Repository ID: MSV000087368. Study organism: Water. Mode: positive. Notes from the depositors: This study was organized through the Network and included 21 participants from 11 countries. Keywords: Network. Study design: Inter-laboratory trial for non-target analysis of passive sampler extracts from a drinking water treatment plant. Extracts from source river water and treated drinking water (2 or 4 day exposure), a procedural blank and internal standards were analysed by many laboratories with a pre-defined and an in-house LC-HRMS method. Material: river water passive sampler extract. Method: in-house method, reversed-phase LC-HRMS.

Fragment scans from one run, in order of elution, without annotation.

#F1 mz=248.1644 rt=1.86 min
strong (>30%): 231.1127 248.1642
medium (5-30%): 233.1416
weak (<5%): 58.0658 113.0346 161.0959 216.0891 230.1175 230.1539

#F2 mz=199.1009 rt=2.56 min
strong (>30%): 140.0729 199.1021
medium (5-30%): 112.0781 141.0768
weak (<5%): 69.0705

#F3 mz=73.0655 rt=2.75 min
strong (>30%): 56.0504 73.0655
medium (5-30%): 53.0031 55.0552
weak (<5%): 53.9984 57.0343 57.0538 57.0708 58.0422

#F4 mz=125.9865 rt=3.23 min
strong (>30%): 58.0660 84.9603
medium (5-30%): 55.0550 56.9656 67.0549 79.0549 81.0705 83.0497 86.0971 97.0652 102.9705 120.9808
weak (<5%): 57.0343 69.0707 84.0813 86.0604 107.0863 109.0653

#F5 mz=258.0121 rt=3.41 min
strong (>30%): 258.0119
weak (<5%): 111.0805

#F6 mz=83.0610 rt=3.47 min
strong (>30%): 83.0610
medium (5-30%): 55.0551 56.0504
weak (<5%): 50.2597 65.4641 68.8752 79.3945

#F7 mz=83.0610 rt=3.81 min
strong (>30%): 83.0609
medium (5-30%): 55.0551 56.0504
weak (<5%): 53.0030 63.0344

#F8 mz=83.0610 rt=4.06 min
strong (>30%): 83.0610
medium (5-30%): 55.0551 56.0504
weak (<5%): 59.9826 72.8965

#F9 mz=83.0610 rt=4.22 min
strong (>30%): 56.0504 83.0609
medium (5-30%): 55.0552
weak (<5%): 55.2210 70.8465 77.7849

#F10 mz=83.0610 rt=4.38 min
strong (>30%): 83.0610
medium (5-30%): 55.0551 56.0504
weak (<5%): 75.2821 75.7886

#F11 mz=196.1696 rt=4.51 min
strong (>30%): 196.1695
weak (<5%): 84.0449

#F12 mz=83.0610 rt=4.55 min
strong (>30%): 56.0504 83.0609
medium (5-30%): 55.0551
weak (<5%): 67.0550

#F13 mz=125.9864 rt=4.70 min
strong (>30%): 58.0660 84.9603
medium (5-30%): 55.0552 56.9656 67.0550 69.0705 79.0548 81.0704 83.0497 86.0972 102.9707 109.1015
weak (<5%): 69.0343 83.0860 84.0812 86.0605 109.0653 120.9810

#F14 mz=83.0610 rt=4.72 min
strong (>30%): 83.0610
medium (5-30%): 55.0552 56.0504
weak (<5%): 53.0032

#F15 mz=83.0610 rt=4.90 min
strong (>30%): 56.0504 83.0610
medium (5-30%): 55.0551
weak (<5%): 50.9766 53.0032

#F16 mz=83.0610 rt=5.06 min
strong (>30%): 56.0504 83.0610
medium (5-30%): 55.0552
weak (<5%): 56.3936 64.2821 67.5115 71.4105 74.3333

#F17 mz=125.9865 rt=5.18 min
strong (>30%): 58.0660 84.9603
medium (5-30%): 55.0551 56.9656 81.0704 83.0499 86.0969 102.9706 120.9808
weak (<5%): 67.0549 69.0704 70.0659 79.0549 84.0811 97.0645 107.0859 109.0650 109.1015

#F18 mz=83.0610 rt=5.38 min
strong (>30%): 56.0504 83.0610
medium (5-30%): 55.0551
weak (<5%): 74.0971

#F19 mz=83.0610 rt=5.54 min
strong (>30%): 83.0609
medium (5-30%): 55.0551 56.0504
weak (<5%): 51.0726

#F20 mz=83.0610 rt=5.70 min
strong (>30%): 83.0609
medium (5-30%): 55.0551 56.0503
weak (<5%): 62.9717

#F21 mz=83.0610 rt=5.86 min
strong (>30%): 56.0504 83.0610
medium (5-30%): 55.0551

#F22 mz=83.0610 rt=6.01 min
strong (>30%): 83.0610
medium (5-30%): 55.0552 56.0504
weak (<5%): 57.6824 66.4569 72.2270

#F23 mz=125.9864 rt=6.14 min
strong (>30%): 58.0660 84.9603
medium (5-30%): 55.0551 56.9657 67.0549 81.0706 83.0497 86.0970 102.9706 109.1014 120.9811
weak (<5%): 69.0707 79.0548 84.0811 85.0653 97.0653 107.0860 109.0649

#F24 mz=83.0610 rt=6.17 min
strong (>30%): 56.0503 83.0610
medium (5-30%): 55.0552
weak (<5%): 53.0394 63.9485

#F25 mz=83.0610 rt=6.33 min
strong (>30%): 83.0610
medium (5-30%): 55.0551 56.0504
weak (<5%): 55.9961 57.0132

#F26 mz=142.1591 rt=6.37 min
strong (>30%): 142.1590
medium (5-30%): 58.0660
weak (<5%): 55.0549 84.9601

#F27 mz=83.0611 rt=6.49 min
strong (>30%): 83.0610
medium (5-30%): 55.0551 56.0504

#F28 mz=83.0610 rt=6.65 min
strong (>30%): 83.0610
medium (5-30%): 55.0551 56.0504
weak (<5%): 67.0554

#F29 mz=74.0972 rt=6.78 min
strong (>30%): 56.0504 74.0971
weak (<5%): 57.0455 57.0536 57.0708

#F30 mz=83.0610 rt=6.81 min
strong (>30%): 83.0610
medium (5-30%): 55.0552 56.0504
weak (<5%): 57.0878
